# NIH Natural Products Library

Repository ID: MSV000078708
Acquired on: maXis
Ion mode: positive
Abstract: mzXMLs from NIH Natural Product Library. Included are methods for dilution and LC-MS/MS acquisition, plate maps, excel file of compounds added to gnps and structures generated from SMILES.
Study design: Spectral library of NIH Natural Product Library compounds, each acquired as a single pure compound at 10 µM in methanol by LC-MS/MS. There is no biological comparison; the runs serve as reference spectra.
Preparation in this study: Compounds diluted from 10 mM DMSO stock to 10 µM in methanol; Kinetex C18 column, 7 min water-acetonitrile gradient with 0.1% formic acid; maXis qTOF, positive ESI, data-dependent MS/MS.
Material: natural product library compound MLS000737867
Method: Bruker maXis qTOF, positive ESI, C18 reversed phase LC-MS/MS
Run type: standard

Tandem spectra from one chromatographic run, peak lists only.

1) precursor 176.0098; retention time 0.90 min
-----
m/z 101.0020: 484
m/z 106.9930: 288
m/z 116.0051: 587
m/z 117.0019: 999
m/z 120.9551: 134
m/z 129.0065: 669
m/z 138.9525: 309
m/z 149.9396: 412
m/z 156.9658: 422
-----

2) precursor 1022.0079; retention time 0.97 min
-----
m/z 101.1100: 366
m/z 187.0603: 488
m/z 399.3263: 355
m/z 645.1149: 355
m/z 756.1651: 533
m/z 835.6304: 444
m/z 943.9948: 999
m/z 945.0069: 366
m/z 946.0156: 411
m/z 947.0175: 577
-----

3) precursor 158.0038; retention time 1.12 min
-----
m/z 106.8964: 343
m/z 106.9613: 401
m/z 116.9202: 226
m/z 124.9807: 335
m/z 133.9818: 999
m/z 137.9222: 139
m/z 141.8723: 109
-----

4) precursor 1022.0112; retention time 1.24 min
-----
m/z 217.0599: 248
m/z 338.8740: 353
m/z 486.9955: 248
m/z 638.0369: 248
m/z 726.6638: 270
m/z 829.0671: 293
m/z 858.8079: 255
m/z 943.9745: 999
m/z 944.0397: 413
m/z 944.9972: 443
-----

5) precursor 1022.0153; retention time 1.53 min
-----
m/z 241.0749: 181
m/z 657.7636: 138
m/z 737.6500: 250
m/z 788.9624: 267
m/z 898.9991: 164
m/z 943.9703: 999
m/z 944.0563: 258
m/z 945.9888: 250
m/z 946.0317: 215
m/z 1001.9723: 198
-----

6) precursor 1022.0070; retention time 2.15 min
-----
m/z 305.7018: 250
m/z 362.9097: 317
m/z 546.6875: 250
m/z 581.8101: 288
m/z 726.5986: 269
m/z 755.8030: 336
m/z 794.9768: 192
m/z 943.9483: 250
m/z 944.0052: 999
m/z 944.9839: 288
-----

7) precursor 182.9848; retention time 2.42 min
-----
m/z 97.9666: 780
m/z 98.9640: 180
m/z 101.9442: 180
m/z 113.9689: 429
m/z 116.9694: 999
m/z 130.9532: 273
m/z 156.9681: 367
-----

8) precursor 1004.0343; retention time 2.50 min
-----
m/z 651.6213: 237
m/z 726.7060: 237
m/z 823.5283: 244
m/z 840.6308: 222
m/z 914.9296: 999
m/z 943.5285: 348
m/z 943.9415: 363
m/z 943.9949: 244
m/z 997.4403: 67
-----

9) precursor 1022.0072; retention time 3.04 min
-----
m/z 265.9796: 55
m/z 488.7722: 300
m/z 597.8298: 266
m/z 705.6693: 389
m/z 732.8315: 222
m/z 741.6238: 144
m/z 760.6276: 344
m/z 943.9874: 999
m/z 945.0535: 400
m/z 968.9360: 289
-----

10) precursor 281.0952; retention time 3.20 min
-----
m/z 118.0592: 278
m/z 123.0811: 230
m/z 154.0596: 248
m/z 181.0662: 225
m/z 182.0815: 272
m/z 199.1174: 201
m/z 200.2086: 266
m/z 244.8009: 225
m/z 266.0720: 999
m/z 267.0893: 360
-----

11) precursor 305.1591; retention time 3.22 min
-----
m/z 131.0173: 934
m/z 147.0271: 565
m/z 173.1105: 999
m/z 180.9244: 695
m/z 241.2700: 934
m/z 250.9772: 109
-----

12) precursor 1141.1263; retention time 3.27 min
-----
m/z 136.9747: 97
m/z 184.8242: 97
m/z 187.0034: 142
m/z 201.0824: 109
m/z 220.1342: 999
m/z 221.1335: 447
m/z 809.8736: 94
m/z 870.5781: 97
m/z 930.9604: 94
m/z 980.0507: 132
-----

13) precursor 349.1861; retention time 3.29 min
-----
m/z 170.0758: 376
m/z 181.0128: 178
m/z 253.0435: 315
m/z 255.9583: 294
m/z 294.8802: 363
m/z 296.9413: 185
m/z 299.8637: 103
m/z 349.1871: 999
-----

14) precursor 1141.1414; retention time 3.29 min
-----
m/z 149.0588: 107
m/z 171.9315: 117
m/z 175.0780: 106
m/z 203.1147: 111
m/z 207.1763: 110
m/z 210.1952: 107
m/z 220.1342: 999
m/z 221.1401: 160
m/z 257.0931: 84
m/z 958.7350: 102
-----

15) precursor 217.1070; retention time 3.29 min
-----
m/z 115.0522: 734
m/z 117.0695: 999
m/z 131.0538: 364
m/z 144.0880: 397
m/z 145.0633: 311
m/z 155.0593: 311
m/z 160.0733: 344
m/z 175.0748: 503
m/z 176.9416: 311
m/z 203.1082: 589
-----

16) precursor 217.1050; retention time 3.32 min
-----
m/z 103.0587: 429
m/z 105.0637: 371
m/z 106.0585: 405
m/z 115.0532: 479
m/z 130.0616: 446
m/z 132.0882: 396
m/z 147.0850: 429
m/z 148.0775: 999
m/z 149.0826: 405
m/z 177.0732: 669
-----

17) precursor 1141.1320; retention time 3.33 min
-----
m/z 128.9569: 360
m/z 220.1374: 999
m/z 221.1376: 443
m/z 437.1800: 453
m/z 447.2120: 299
m/z 630.8842: 381
m/z 756.8287: 340
m/z 841.1006: 319
m/z 866.8187: 299
m/z 928.2850: 391
-----

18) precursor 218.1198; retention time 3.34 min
-----
m/z 117.0299: 438
m/z 131.0491: 405
m/z 132.0718: 388
m/z 148.0734: 371
m/z 149.0607: 388
m/z 156.1142: 380
m/z 158.0702: 380
m/z 190.0898: 999
m/z 203.1083: 363
m/z 218.1196: 735
-----

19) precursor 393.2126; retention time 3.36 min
-----
m/z 101.0019: 494
m/z 200.0760: 439
m/z 219.0526: 483
m/z 224.0383: 582
m/z 228.0706: 571
m/z 257.1288: 494
m/z 311.0777: 527
m/z 334.9178: 505
m/z 342.7136: 604
m/z 393.2109: 999
-----

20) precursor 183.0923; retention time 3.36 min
-----
m/z 115.0497: 191
m/z 128.0552: 196
m/z 140.0489: 208
m/z 142.0547: 191
m/z 156.0768: 208
m/z 157.8322: 291
m/z 168.0669: 362
m/z 169.0699: 350
m/z 176.0344: 200
m/z 183.0912: 999
-----

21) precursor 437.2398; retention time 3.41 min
-----
m/z 215.0153: 216
m/z 228.1204: 192
m/z 252.7174: 197
m/z 269.9217: 202
m/z 332.9105: 206
m/z 334.8165: 225
m/z 339.2226: 192
m/z 344.3592: 253
m/z 386.0907: 206
m/z 437.2347: 999
-----

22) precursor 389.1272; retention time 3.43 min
-----
m/z 123.0258: 495
m/z 149.0295: 553
m/z 150.0298: 456
m/z 199.0863: 592
m/z 234.8426: 437
m/z 238.0652: 999
m/z 271.0836: 437
m/z 283.0759: 534
m/z 288.0464: 475
m/z 314.0723: 407
-----

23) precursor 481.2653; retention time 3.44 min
-----
m/z 147.1162: 182
m/z 159.0297: 133
m/z 235.9082: 224
m/z 242.9172: 149
m/z 303.0875: 158
m/z 314.8664: 153
m/z 316.3939: 170
m/z 355.2056: 141
m/z 420.3737: 174
m/z 481.2618: 999
-----

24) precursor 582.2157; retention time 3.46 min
-----
m/z 202.9776: 292
m/z 266.0409: 387
m/z 279.7702: 284
m/z 288.0493: 642
m/z 289.0526: 525
m/z 303.0755: 999
m/z 385.9493: 277
m/z 423.9106: 350
m/z 440.7737: 284
m/z 522.5025: 321
-----

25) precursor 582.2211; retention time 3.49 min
-----
m/z 287.9826: 214
m/z 288.0484: 834
m/z 289.0534: 330
m/z 303.0148: 183
m/z 303.0749: 999
m/z 303.1326: 196
m/z 304.0776: 321
m/z 305.0750: 227
m/z 305.1006: 201
m/z 452.2172: 205
-----

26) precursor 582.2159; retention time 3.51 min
-----
m/z 160.1815: 143
m/z 256.1429: 124
m/z 288.0519: 563
m/z 289.0493: 280
m/z 302.1349: 156
m/z 303.0742: 999
m/z 303.1259: 124
m/z 304.0814: 226
m/z 421.8567: 121
m/z 463.8802: 220
-----

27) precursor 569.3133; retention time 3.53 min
-----
m/z 227.8471: 227
m/z 264.1069: 233
m/z 286.0778: 201
m/z 291.2006: 201
m/z 303.0726: 185
m/z 310.8816: 196
m/z 313.8152: 206
m/z 368.8918: 217
m/z 381.1246: 275
m/z 569.3112: 999
-----

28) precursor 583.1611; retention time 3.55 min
-----
m/z 102.8507: 50
m/z 147.8995: 48
m/z 177.9862: 45
m/z 192.0974: 55
m/z 209.1577: 47
m/z 288.0507: 757
m/z 289.0551: 103
m/z 303.0749: 999
m/z 304.0786: 453
m/z 305.0746: 69
-----

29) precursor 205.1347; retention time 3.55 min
-----
m/z 143.0594: 300
m/z 160.1160: 306
m/z 171.0947: 320
m/z 176.1339: 313
m/z 178.1429: 373
m/z 185.1085: 346
m/z 187.1224: 999
m/z 188.1331: 446
m/z 189.1297: 300
m/z 205.1332: 573
-----

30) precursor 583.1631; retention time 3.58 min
-----
m/z 206.7979: 72
m/z 226.8893: 67
m/z 237.9607: 61
m/z 268.7552: 65
m/z 288.0508: 999
m/z 289.0563: 178
m/z 303.0741: 946
m/z 304.0798: 366
m/z 305.0795: 128
m/z 523.2672: 78
-----

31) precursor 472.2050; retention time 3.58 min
-----
m/z 158.9644: 350
m/z 195.1184: 425
m/z 288.0534: 633
m/z 303.0784: 350
m/z 310.8810: 358
m/z 315.8664: 350
m/z 382.1270: 400
m/z 414.1580: 999
m/z 416.1646: 475
m/z 472.2079: 433
-----

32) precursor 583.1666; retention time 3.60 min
-----
m/z 130.0597: 129
m/z 265.0355: 138
m/z 288.0518: 999
m/z 289.0542: 375
m/z 290.0634: 135
m/z 302.1292: 185
m/z 303.0768: 606
m/z 304.0826: 302
m/z 306.0466: 220
m/z 306.1964: 138
-----

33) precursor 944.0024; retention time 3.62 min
-----
m/z 211.0787: 735
m/z 222.0912: 999
m/z 493.1948: 565
m/z 561.9592: 565
m/z 571.8918: 999
m/z 650.8448: 528
m/z 657.6818: 584
m/z 719.7645: 509
m/z 778.9927: 509
m/z 784.4962: 773
-----

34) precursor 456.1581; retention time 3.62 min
-----
m/z 162.0862: 273
m/z 179.0929: 999
m/z 190.0502: 218
m/z 205.9059: 268
m/z 260.1337: 223
m/z 275.1488: 218
m/z 312.8528: 229
m/z 325.9670: 262
m/z 367.1233: 268
m/z 456.1552: 374
-----

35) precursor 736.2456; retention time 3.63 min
-----
m/z 266.8531: 525
m/z 280.1232: 463
m/z 303.0763: 433
m/z 305.0795: 443
m/z 350.8935: 494
m/z 406.9348: 371
m/z 452.8435: 463
m/z 456.1488: 999
m/z 457.1653: 618
m/z 508.7817: 402
-----

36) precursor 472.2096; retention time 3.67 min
-----
m/z 195.1112: 410
m/z 221.0870: 199
m/z 242.0420: 355
m/z 285.0825: 180
m/z 286.0894: 269
m/z 298.8823: 187
m/z 343.1186: 246
m/z 367.0669: 164
m/z 414.1642: 999
m/z 472.2062: 488
-----

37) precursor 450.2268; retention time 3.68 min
-----
m/z 130.0282: 233
m/z 133.0321: 272
m/z 139.0160: 221
m/z 160.0531: 227
m/z 163.0389: 999
m/z 220.0591: 272
m/z 221.0666: 227
m/z 261.0977: 227
m/z 308.9441: 261
m/z 323.1065: 227
-----

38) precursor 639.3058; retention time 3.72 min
-----
m/z 288.1991: 200
m/z 289.0532: 213
m/z 303.0744: 731
m/z 304.0726: 268
m/z 347.9549: 209
m/z 360.1724: 999
m/z 360.2274: 200
m/z 361.1743: 322
m/z 362.1717: 232
m/z 465.2830: 250
-----

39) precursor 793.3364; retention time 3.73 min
-----
m/z 179.0894: 263
m/z 211.0877: 217
m/z 360.1680: 255
m/z 407.1937: 443
m/z 438.1459: 297
m/z 439.1648: 226
m/z 456.1559: 999
m/z 457.1631: 326
m/z 458.1624: 201
m/z 634.9398: 213
-----

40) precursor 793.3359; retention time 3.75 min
-----
m/z 179.0899: 298
m/z 208.0738: 139
m/z 276.1504: 146
m/z 360.1548: 190
m/z 360.1834: 148
m/z 407.1795: 132
m/z 438.1409: 212
m/z 439.1295: 148
m/z 456.1576: 999
m/z 457.1545: 229
-----

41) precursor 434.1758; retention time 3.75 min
-----
m/z 102.1051: 241
m/z 132.0415: 237
m/z 158.0600: 232
m/z 160.0732: 374
m/z 186.0905: 350
m/z 187.1123: 227
m/z 234.0582: 999
m/z 235.0627: 232
m/z 262.0557: 402
m/z 283.0961: 227
-----

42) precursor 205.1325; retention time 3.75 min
-----
m/z 101.9524: 296
m/z 104.9565: 289
m/z 144.9037: 214
m/z 156.9584: 103
m/z 173.0920: 276
m/z 187.1177: 999
m/z 188.1319: 248
m/z 189.1351: 331
m/z 205.1329: 303
-----

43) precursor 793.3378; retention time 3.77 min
-----
m/z 179.0885: 637
m/z 221.0885: 126
m/z 262.8595: 105
m/z 280.1300: 172
m/z 360.1710: 285
m/z 407.1768: 195
m/z 439.1792: 131
m/z 456.1581: 999
m/z 457.1641: 366
m/z 458.1556: 169
-----

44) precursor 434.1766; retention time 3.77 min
-----
m/z 102.0930: 609
m/z 108.9826: 439
m/z 131.0855: 390
m/z 158.0641: 414
m/z 164.9986: 382
m/z 184.0726: 463
m/z 186.0887: 999
m/z 262.9566: 422
m/z 315.9373: 447
m/z 405.2063: 382
-----

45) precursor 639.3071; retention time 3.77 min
-----
m/z 267.2533: 137
m/z 288.0450: 214
m/z 303.0792: 124
m/z 304.0795: 129
m/z 326.3625: 147
m/z 355.1305: 124
m/z 360.1699: 999
m/z 361.1670: 240
m/z 426.0814: 132
m/z 450.8383: 121
-----

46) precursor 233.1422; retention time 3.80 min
-----
m/z 115.0573: 984
m/z 116.0608: 449
m/z 117.0635: 550
m/z 145.0639: 812
m/z 146.0641: 590
m/z 148.0765: 449
m/z 163.0761: 999
m/z 174.0528: 449
m/z 202.0917: 525
m/z 204.1086: 540
-----

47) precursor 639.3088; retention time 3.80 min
-----
m/z 213.0949: 59
m/z 288.0478: 104
m/z 303.0767: 177
m/z 304.0789: 59
m/z 356.2152: 63
m/z 360.1688: 999
m/z 361.1688: 177
m/z 362.1829: 92
m/z 443.1170: 70
m/z 493.5178: 64
-----

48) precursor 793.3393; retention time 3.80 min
-----
m/z 248.1534: 242
m/z 302.1284: 317
m/z 360.1759: 564
m/z 361.1761: 311
m/z 444.6979: 247
m/z 454.1952: 360
m/z 456.1570: 999
m/z 457.1617: 354
m/z 463.2712: 301
m/z 470.2715: 247
-----

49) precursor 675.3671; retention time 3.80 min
-----
m/z 117.0556: 140
m/z 148.0736: 233
m/z 190.1091: 180
m/z 191.1195: 380
m/z 217.0972: 700
m/z 218.1017: 392
m/z 338.1883: 999
m/z 339.1883: 476
m/z 360.1755: 243
m/z 512.9971: 143
-----

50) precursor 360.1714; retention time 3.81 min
-----
m/z 107.0095: 63
m/z 148.0800: 61
m/z 159.0925: 119
m/z 186.0887: 70
m/z 197.1114: 71
m/z 201.0711: 63
m/z 213.0996: 154
m/z 214.1038: 66
m/z 285.9766: 71
m/z 360.1684: 999
-----

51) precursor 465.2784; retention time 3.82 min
-----
m/z 117.0716: 70
m/z 145.0623: 107
m/z 161.0567: 84
m/z 175.0786: 159
m/z 177.0959: 72
m/z 203.1072: 372
m/z 205.1234: 102
m/z 246.1484: 999
m/z 247.1526: 118
m/z 377.1288: 96
-----

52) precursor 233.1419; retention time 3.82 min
-----
m/z 115.0550: 858
m/z 116.0630: 838
m/z 117.0703: 797
m/z 134.0739: 807
m/z 134.1015: 757
m/z 145.0634: 999
m/z 149.0628: 898
m/z 162.0558: 585
m/z 175.0756: 797
m/z 216.0977: 646
-----

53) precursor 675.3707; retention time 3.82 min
-----
m/z 160.0756: 100
m/z 189.1031: 101
m/z 191.1142: 92
m/z 217.0990: 615
m/z 235.1133: 97
m/z 338.1895: 999
m/z 339.1848: 137
m/z 340.1886: 76
m/z 360.1711: 154
m/z 378.8275: 76
-----

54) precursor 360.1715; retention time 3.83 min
-----
m/z 132.0778: 243
m/z 136.9981: 97
m/z 159.0910: 379
m/z 180.1034: 86
m/z 213.1003: 146
m/z 235.1418: 93
m/z 256.0984: 88
m/z 260.0920: 86
m/z 314.9939: 99
m/z 360.1687: 999
-----

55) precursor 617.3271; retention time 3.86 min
-----
m/z 148.0759: 153
m/z 159.0930: 128
m/z 160.0763: 121
m/z 189.1030: 152
m/z 191.1189: 119
m/z 217.0966: 999
m/z 218.0997: 119
m/z 235.1100: 236
m/z 338.1881: 959
m/z 339.1894: 256
-----

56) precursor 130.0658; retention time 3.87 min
-----
m/z 102.0469: 565
m/z 117.0573: 999
m/z 130.0690: 554
-----

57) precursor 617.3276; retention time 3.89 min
-----
m/z 160.0770: 367
m/z 160.1008: 140
m/z 189.1038: 187
m/z 191.1160: 245
m/z 217.0958: 904
m/z 235.1072: 202
m/z 235.1145: 202
m/z 338.1877: 999
m/z 339.1902: 257
m/z 360.1696: 145
-----

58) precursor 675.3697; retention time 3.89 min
-----
m/z 148.0757: 84
m/z 160.0759: 88
m/z 189.1038: 132
m/z 191.1180: 84
m/z 217.0972: 686
m/z 218.1004: 137
m/z 235.1092: 177
m/z 236.1096: 75
m/z 338.1866: 999
m/z 339.1896: 267
-----

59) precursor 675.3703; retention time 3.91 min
-----
m/z 148.0749: 114
m/z 189.1044: 137
m/z 191.1176: 133
m/z 217.0975: 810
m/z 218.0977: 155
m/z 235.1072: 232
m/z 338.1875: 999
m/z 339.1890: 417
m/z 340.1895: 86
m/z 360.1650: 85
-----

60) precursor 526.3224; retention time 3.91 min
-----
m/z 146.0588: 82
m/z 160.0779: 98
m/z 189.1015: 103
m/z 189.1395: 999
m/z 190.1440: 228
m/z 191.1206: 80
m/z 217.0967: 512
m/z 218.1007: 110
m/z 338.1863: 352
m/z 339.1897: 103
-----
